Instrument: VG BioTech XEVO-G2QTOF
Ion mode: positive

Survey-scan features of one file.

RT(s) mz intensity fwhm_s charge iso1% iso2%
229 586.249 3.0e2 14 - - -
229 325.070 2.6e2 6 - - -
229 151.073 1.2e2 9 - - -
230 251.137 4.8e2 21 - - -
230 425.155 4.7e2 14 - - -
230 369.122 3.6e2 11 - - -
230 503.189 1.9e2 11 - - -
232 604.248 4.5e2 11 - - -
235 182.080 4.1e2 8 - - -
235 664.268 3.0e2 11 - - -
235 594.283 2.7e2 15 - - -
237 622.270 5.2e2 5 1 26 -
237 576.284 2.8e2 10 - - -
237 265.147 2.0e2 16 - - -
239 836.271 2.8e2 13 - - -
239 135.080 2.4e2 14 - - -
239 588.239 1.9e2 20 - - -
239 572.231 1.8e2 16 - - -
239 1038.438 1.8e2 10 - - -
239 286.105 1.3e2 12 - - -
239 522.222 1.3e2 15 - - -
239 153.091 1.2e2 9 - - -
240 835.299 2.0e2 9 - - -
240 417.150 1.8e2 22 - - -
240 201.165 1.8e2 7 - - -
242 372.206 4.9e2 9 - - -
242 654.244 1.8e2 10 - - -
243 503.256 5.3e2 4 - - -
243 175.148 3.4e2 14 - - -
243 622.259 2.9e2 9 - - -
243 147.119 1.8e2 14 - - -
243 684.260 1.7e2 8 - - -
244 227.163 4.8e2 14 - - -
244 181.126 1.4e2 9 - - -
244 355.100 1.4e2 8 - - -
244 547.223 1.3e2 13 - - -
245 535.268 4.4e2 10 - - -
245 205.122 3.6e2 11 - - -
245 173.134 3.1e2 17 - - -
245 301.035 1.4e2 14 - - -
248 448.099 3.4e2 7 - - -
248 119.084 1.8e2 17 - - -
249 110.021 4.2e2 9 - - -
249 578.301 2.5e2 14 - - -
249 111.020 2.3e2 31 - - -
249 839.307 1.2e2 23 - - -
250 577.264 5.2e2 9 1 36 -
250 625.165 3.3e2 7 - - -
250 662.260 3.2e2 3 1 29 -
250 130.050 1.2e2 16 - - -
251 669.244 3.4e2 7 - - -
251 613.190 3.2e2 6 - - -
251 582.207 2.1e2 8 - - -
251 492.190 1.4e2 16 - - -
252 576.268 4.6e2 12 - - -
252 581.211 3.8e2 8 - - -
252 682.230 1.9e2 9 - - -
252 463.213 1.4e2 8 - - -
252 415.199 1.2e2 9 - - -
255 706.203 5.5e2 7 - - -
255 604.265 4.8e2 7 - - -
255 251.133 3.7e2 12 - - -
255 189.129 3.6e2 5 - - -
255 435.165 2.9e2 7 - - -
255 527.192 2.8e2 7 - - -
255 153.127 2.0e2 32 - - -
255 112.017 1.2e2 14 - - -
256 630.195 5.2e2 5 - - -
256 620.236 4.7e2 16 - - -
256 529.196 2.4e2 10 - - -
256 545.252 2.4e2 7 - - -
256 322.147 2.0e2 8 - - -
256 217.154 1.9e2 9 - - -
256 107.085 1.8e2 22 - - -
257 465.193 5.2e2 6 - - -
257 225.149 4.7e2 10 - - -
257 618.237 3.6e2 4 - - -
257 355.099 2.3e2 13 - - -
257 688.266 2.0e2 5 - - -
258 610.161 3.9e2 5 1 44 -
258 695.297 2.9e2 11 - - -
258 520.259 2.5e2 10 - - -
258 857.342 2.0e2 5 - - -
258 373.141 1.5e2 7 - - -
258 663.269 1.5e2 15 - - -
259 177.054 3.7e2 14 - - -
259 858.356 3.0e2 7 - - -
259 163.038 5.0e2 22 - - -
259 205.085 2.5e2 4 - - -
259 835.281 2.5e2 9 - - -
259 402.159 2.3e2 5 - - -
259 413.177 2.0e2 8 - - -
259 135.114 1.8e2 12 - - -
259 197.116 1.3e2 7 - - -
259 592.251 1.2e2 8 - - -
261 775.284 2.6e2 13 - - -
261 708.276 2.4e2 13 - - -
261 201.163 1.9e2 7 - - -
261 709.294 1.3e2 8 - - -
261 710.226 1.2e2 19 - - -
263 777.248 3.7e2 13 - - -
263 111.019 2.6e2 25 - - -
263 592.221 2.4e2 10 - - -
263 621.204 2.1e2 9 - - -
263 707.239 1.7e2 14 - - -
263 690.279 1.7e2 7 - - -
264 450.118 4.8e2 8 - - -
264 130.966 1.9e2 16 - - -
264 622.272 1.7e2 23 - - -
264 182.986 1.4e2 26 - - -
265 287.053 4.2e2 9 - - -
265 251.142 4.2e2 14 - - -
265 787.221 1.7e2 9 - - -
265 563.177 1.4e2 11 - - -
266 528.206 1.8e2 12 - - -
267 151.113 4.5e2 6 - - -
267 141.090 1.8e2 12 - - -
267 564.085 1.6e2 7 - - -
267 235.164 1.4e2 11 - - -
267 119.086 1.2e2 12 - - -
267 127.040 1.1e2 19 - - -
268 836.285 5.3e2 8 - - -
268 680.258 4.5e2 8 - - -
268 181.085 4.1e2 6 - - -
268 130.050 1.6e2 11 - - -
268 562.204 1.5e2 10 - - -
270 225.592 3.2e2 7 - - -
270 1036.410 1.5e2 12 - - -
272 606.249 5.0e2 7 - - -
272 677.250 4.4e2 11 - - -
272 625.170 4.1e2 11 - - -
272 491.169 3.5e2 4 - - -
272 121.100 2.9e2 10 - - -
272 193.160 2.9e2 7 - - -
272 128.951 1.2e2 17 - - -
273 545.212 4.8e2 10 - - -
273 646.260 4.3e2 18 - - -
273 581.215 2.5e2 11 - - -
273 560.262 2.2e2 8 - - -
273 130.963 1.8e2 11 - - -
273 613.179 1.6e2 11 - - -
273 1062.416 1.3e2 8 - - -
275 812.267 2.4e2 16 - - -
275 653.228 1.7e2 10 - - -
275 813.299 1.5e2 8 - - -
276 679.244 4.7e2 6 - - -
276 664.195 4.2e2 20 - - -
276 660.233 2.5e2 11 - - -
276 357.258 1.9e2 8 - - -
276 466.123 1.7e2 7 - - -
278 110.019 2.8e2 9 - - -
278 647.268 2.2e2 11 - - -
278 467.246 1.8e2 12 - - -
278 149.932 1.2e2 16 - - -
279 665.385 3.0e2 8 - - -
279 589.275 1.8e2 6 - - -
280 590.272 5.1e2 10 - - -
280 643.273 1.6e2 13 - - -
280 147.931 1.3e2 14 - - -
281 175.147 3.6e2 17 - - -
281 642.235 1.8e2 11 - - -
281 215.180 1.3e2 9 - - -
281 707.296 1.3e2 6 - - -
282 563.225 3.9e2 6 - - -
282 788.338 3.8e2 10 - - -
282 765.286 2.4e2 14 - - -
282 806.322 2.2e2 12 - - -
282 225.147 2.2e2 7 - - -
282 193.156 2.1e2 7 - - -
284 511.193 3.2e2 19 - - -
284 201.166 2.7e2 39 - - -
284 247.170 2.6e2 9 - - -
284 177.055 2.1e2 9 - - -
284 201.158 1.2e2 7 - - -
286 602.254 4.1e2 5 - - -
286 217.155 3.0e2 8 - - -
286 622.242 1.4e2 14 - - -
287 433.117 3.7e2 8 - - -
287 706.233 3.0e2 15 - - -
287 1150.439 2.8e2 10 - - -
287 653.214 1.7e2 15 - - -
287 706.200 1.3e2 10 - - -
288 576.263 3.8e2 10 - - -
288 576.239 1.8e2 11 - - -
288 836.318 1.6e2 15 - - -
290 528.194 4.4e2 4 - - -
290 643.237 2.4e2 12 - - -
290 130.966 1.2e2 14 - - -
291 818.274 2.3e2 7 - - -
293 1106.390 4.4e2 9 - - -
293 1116.461 1.3e2 13 - - -
294 539.343 4.3e2 5 - - -
294 501.204 3.3e2 6 - - -
294 674.238 2.1e2 12 - - -
294 465.194 1.8e2 18 - - -
294 377.302 1.7e2 13 - - -
296 157.122 5.4e2 8 - - -
296 111.020 3.8e2 10 - - -
296 528.203 2.4e2 6 - - -
296 521.332 2.4e2 14 - - -
296 173.131 2.1e2 13 - - -
296 251.137 2.1e2 9 - - -
296 581.202 1.7e2 9 - - -
296 112.017 1.6e2 9 - - -
298 211.168 5.3e2 9 - - -
298 321.242 4.1e2 19 - - -
298 203.179 2.2e2 19 - - -
301 175.147 4.9e2 10 - - -
301 610.146 3.8e2 5 - - -
301 610.170 3.6e2 12 - - -
301 309.277 2.9e2 9 - - -
301 235.169 1.9e2 16 - - -
302 666.186 4.8e2 8 - - -
302 323.256 3.8e2 13 - - -
302 357.264 3.3e2 14 - - -
302 663.247 3.0e2 8 - - -
302 644.248 2.0e2 24 - - -
302 145.101 1.7e2 12 - - -
304 219.178 3.4e2 9 - - -
304 169.121 2.3e2 13 - - -
304 233.151 1.2e2 18 - - -
305 439.248 3.7e2 8 - - -
305 749.296 3.0e2 13 - - -
305 325.272 1.7e2 12 - - -
305 573.334 1.2e2 20 - - -
306 164.037 3.3e2 13 - - -
309 449.108 3.7e2 10 - - -
309 1017.379 3.2e2 5 - - -
309 463.170 2.1e2 10 - - -
310 590.154 3.0e2 9 - - -
310 139.112 1.8e2 14 - - -
311 621.359 4.7e2 5 - - -
311 708.226 4.7e2 7 - - -
311 819.267 1.7e2 9 - - -
311 177.165 1.2e2 24 - - -
312 805.333 1.4e2 16 - - -
314 201.165 5.2e2 12 - - -
314 305.245 4.7e2 6 - - -
314 530.223 3.3e2 14 - - -
314 341.267 3.3e2 9 - - -
314 339.258 3.0e2 8 - - -
314 215.178 2.2e2 10 - - -
314 551.283 1.6e2 12 - - -
314 319.226 1.4e2 25 - - -
314 417.158 1.3e2 14 - - -
316 690.232 5.0e2 9 - - -
316 495.193 4.6e2 8 - - -
316 573.147 3.9e2 8 - - -
316 177.053 3.6e2 8 - - -
316 321.247 2.7e2 9 - - -
318 1119.340 4.0e2 6 - - -
318 692.230 3.9e2 10 - - -
318 305.253 3.0e2 9 - - -
318 643.387 2.8e2 8 - - -
318 465.233 1.8e2 8 - - -
318 149.133 1.6e2 22 - - -
318 231.176 1.5e2 17 - - -
318 187.148 1.3e2 14 - - -
319 627.278 3.9e2 8 - - -
319 646.264 3.1e2 11 - - -
319 467.240 3.0e2 19 - - -
319 537.215 2.9e2 10 - - -
319 175.144 1.7e2 11 - - -
320 125.059 4.4e2 7 - - -
320 557.222 3.9e2 5 - - -
320 583.211 2.4e2 10 - - -
320 633.285 1.9e2 10 - - -
320 632.300 1.8e2 14 - - -
322 287.235 5.5e2 8 - - -
322 269.226 4.9e2 17 - - -
322 301.214 3.9e2 15 - - -
322 514.231 2.8e2 13 - - -
322 503.207 2.3e2 14 - - -
322 581.201 1.5e2 13 - - -
322 109.101 1.4e2 17 - - -
324 690.244 4.4e2 11 - - -
324 303.230 3.1e2 13 - - -
324 691.217 3.0e2 21 - - -
324 233.154 2.4e2 11 - - -
324 217.159 1.8e2 15 - - -
324 1135.337 1.6e2 11 - - -
324 317.213 1.6e2 14 - - -
326 763.131 3.3e2 12 - - -
326 466.258 2.6e2 11 - - -
326 249.150 2.0e2 9 - - -
326 195.140 1.6e2 23 - - -
328 295.099 4.5e2 7 - - -
328 305.247 2.6e2 7 - - -
328 181.084 2.3e2 19 - - -
328 147.118 2.3e2 13 - - -
328 481.190 2.2e2 7 - - -
328 159.118 2.0e2 9 - - -
329 674.250 4.0e2 10 - - -
329 145.048 1.8e2 29 - - -
329 173.132 1.6e2 11 - - -
329 481.205 1.5e2 11 - - -
332 535.288 2.9e2 9 - - -
332 155.107 2.4e2 11 - - -
332 183.137 1.9e2 11 - - -
332 247.167 1.8e2 15 - - -
332 765.129 1.1e2 11 - - -
333 233.193 2.0e2 6 - - -
333 761.141 1.7e2 11 - - -
334 365.316 2.2e2 11 - - -
334 127.038 2.6e2 25 - - -
335 383.328 5.1e2 4 - - -
335 491.170 5.1e2 5 - - -
335 565.220 2.7e2 7 - - -
335 439.270 2.7e2 4 - - -
335 706.219 2.4e2 7 - - -
335 666.300 1.4e2 3 - - -
336 1294.496 2.5e2 5 3 237 -
336 483.220 1.6e2 6 - - -
336 869.345 1.5e2 6 - - -
336 139.107 1.4e2 9 - - -
337 277.216 5.4e2 6 - - -
337 602.279 4.8e2 4 - - -
337 1296.163 4.4e2 4 - - -
337 449.102 2.6e2 7 - - -
337 643.263 2.5e2 6 - - -
337 110.020 2.2e2 10 - - -
337 677.233 4.5e2 4 - - -
337 644.260 4.3e2 3 - - -
337 181.122 3.1e2 5 - - -
337 579.186 2.1e2 5 - - -
337 466.201 1.8e2 6 - - -
337 169.975 1.7e2 8 - - -
337 191.146 1.2e2 13 - - -
339 639.201 2.2e2 4 - - -
339 541.231 1.9e2 12 - - -
339 207.136 1.8e2 4 - - -
339 648.193 1.8e2 4 - - -
339 1295.187 1.7e2 6 - - -
340 541.203 2.9e2 9 - - -
340 590.257 1.8e2 6 - - -
340 567.221 1.8e2 12 - - -
340 121.101 1.7e2 5 - - -
340 593.352 1.4e2 5 - - -
340 130.049 1.2e2 5 - - -
340 343.283 2.5e2 6 - - -
340 967.374 2.0e2 4 - - -
340 590.277 1.4e2 4 - - -
341 545.219 5.0e2 4 - - -
341 620.305 4.8e2 9 - - -
341 595.184 2.8e2 4 - - -
341 553.247 1.6e2 3 - - -
341 550.218 1.5e2 4 - - -
342 619.321 4.9e2 6 - - -
342 1290.185 4.6e2 4 - - -
342 111.020 4.3e2 8 - - -
342 539.194 4.2e2 4 - - -
342 311.572 3.1e2 4 - - -
342 334.085 3.1e2 3 - - -
342 626.261 2.1e2 5 - - -
342 130.968 1.2e2 11 - - -
342 279.647 3.9e2 3 - - -
342 481.223 2.9e2 12 - - -
342 466.268 1.3e2 4 - - -
343 493.193 2.9e2 8 - - -
343 133.100 1.5e2 7 - - -
343 231.049 1.4e2 17 - - -
343 201.170 1.2e2 15 - - -
344 621.175 3.9e2 8 - - -
344 639.186 3.7e2 15 1 44 -
344 139.112 1.7e2 21 - - -
344 219.172 1.2e2 18 - - -
347 209.155 2.0e2 15 - - -
347 553.225 1.8e2 7 - - -
347 499.230 1.8e2 12 - - -
347 153.127 1.4e2 9 - - -
348 395.327 2.2e2 7 - - -
348 465.183 1.3e2 14 - - -
350 249.179 2.9e2 13 - - -
350 591.164 2.3e2 14 - - -
350 748.144 2.1e2 9 - - -
350 314.137 1.9e2 8 - - -
350 618.282 1.9e2 7 - - -
350 191.142 1.7e2 14 - - -
350 560.289 1.2e2 10 - - -
351 674.220 4.6e2 13 - - -
351 221.188 1.6e2 12 - - -
351 211.134 1.5e2 12 - - -
351 749.128 1.2e2 14 - - -
352 649.392 2.8e2 16 - - -
355 293.202 1.2e2 11 - - -
356 643.379 4.2e2 12 - - -
356 543.281 3.5e2 8 - - -
356 909.435 2.8e2 4 - - -
356 515.234 2.2e2 8 - - -
356 277.212 1.9e2 14 - - -
356 109.102 1.2e2 3 - - -
356 344.149 1.1e2 19 - - -
357 163.038 5.5e2 8 - - -
357 632.301 3.8e2 12 - - -
358 643.391 3.9e2 18 - - -
358 301.217 2.2e2 6 - - -
358 650.302 1.5e2 2 - - -
358 449.107 2.3e2 5 - - -
358 203.180 1.9e2 11 - - -
358 664.252 1.7e2 5 - - -
